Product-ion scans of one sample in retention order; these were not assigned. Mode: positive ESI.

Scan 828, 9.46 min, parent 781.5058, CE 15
{781.505 = 999; 773.922 = 49; 773.194 = 35; 769.873 = 32; 764.455 = 37; 758.633 = 30; 754.816 = 33; 741.036 = 29; 728.458 = 30; 574.349 = 33; 518.332 = 47; 512.119 = 35; 184.074 = 57; 89.060 = 32}

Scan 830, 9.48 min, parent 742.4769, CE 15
{742.468 = 999; 734.129 = 64; 732.285 = 58; 730.650 = 66; 728.704 = 55; 718.463 = 115; 717.461 = 59; 710.443 = 77; 707.956 = 74; 695.427 = 66; 689.794 = 60; 676.587 = 59; 625.001 = 71; 89.061 = 72}

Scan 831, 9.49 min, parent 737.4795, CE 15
{737.482 = 999; 727.445 = 28; 727.288 = 42; 727.049 = 40; 714.691 = 27; 712.844 = 30; 712.161 = 24; 710.039 = 31; 708.102 = 24; 705.682 = 28; 695.437 = 30; 577.874 = 25; 133.088 = 43; 89.060 = 66}

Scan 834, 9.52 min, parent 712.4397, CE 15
{712.448 = 861; 712.433 = 999; 710.927 = 175; 705.365 = 182; 704.125 = 240; 701.237 = 258; 691.605 = 196; 691.276 = 158; 689.278 = 214; 672.424 = 189; 616.544 = 248; 546.346 = 173; 487.279 = 348; 89.059 = 280}

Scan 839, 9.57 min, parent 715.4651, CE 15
{715.471 = 999; 715.457 = 347; 713.933 = 39; 707.736 = 41; 707.600 = 48; 705.994 = 55; 705.435 = 60; 704.112 = 45; 691.089 = 52; 690.095 = 38; 687.553 = 40; 592.040 = 38; 133.086 = 71; 89.060 = 56}

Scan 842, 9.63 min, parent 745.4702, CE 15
{745.479 = 950; 745.463 = 999; 741.652 = 287; 734.282 = 315; 733.055 = 257; 731.058 = 244; 730.223 = 309; 728.789 = 386; 726.741 = 329; 716.948 = 265; 712.441 = 454; 712.104 = 301; 702.456 = 314; 89.060 = 265}

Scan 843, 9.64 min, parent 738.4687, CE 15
{738.463 = 999; 735.927 = 116; 734.948 = 75; 724.253 = 110; 720.456 = 77; 719.687 = 69; 705.431 = 94; 683.418 = 71; 671.608 = 104; 629.553 = 79; 608.507 = 80; 602.384 = 80; 574.347 = 81; 89.060 = 191}

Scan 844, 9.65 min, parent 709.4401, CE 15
{709.442 = 999; 707.940 = 80; 699.382 = 71; 698.434 = 77; 695.698 = 75; 695.250 = 86; 694.836 = 97; 686.713 = 71; 650.406 = 62; 507.897 = 65; 505.305 = 80; 450.284 = 68; 133.087 = 70; 89.061 = 89}

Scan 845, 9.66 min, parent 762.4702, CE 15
{762.470 = 999; 753.458 = 84; 751.629 = 97; 750.869 = 89; 750.667 = 142; 745.334 = 84; 739.174 = 84; 739.115 = 93; 737.704 = 91; 731.794 = 135; 731.632 = 105; 692.037 = 84; 184.070 = 108; 89.061 = 103}

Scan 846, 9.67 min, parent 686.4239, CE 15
{686.426 = 999; 678.253 = 85; 675.740 = 97; 674.613 = 84; 674.419 = 130; 666.402 = 80; 662.121 = 131; 661.914 = 90; 600.373 = 117; 570.908 = 79; 546.510 = 95; 515.578 = 96; 461.268 = 83; 89.060 = 112}

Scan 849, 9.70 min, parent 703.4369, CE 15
{703.434 = 999; 699.757 = 77; 695.581 = 71; 692.601 = 76; 686.684 = 72; 681.856 = 74; 677.927 = 89; 674.618 = 70; 672.407 = 67; 665.980 = 75; 657.400 = 66; 608.380 = 68; 184.074 = 198; 89.061 = 93}

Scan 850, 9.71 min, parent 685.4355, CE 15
{678.706 = 486; 677.016 = 861; 676.417 = 710; 674.076 = 381; 665.410 = 416; 662.115 = 545; 658.766 = 542; 622.625 = 384; 611.365 = 390; 585.111 = 401; 574.704 = 442; 560.341 = 434; 401.241 = 475; 89.059 = 999}

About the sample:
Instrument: Waters SYNAPT G2-S
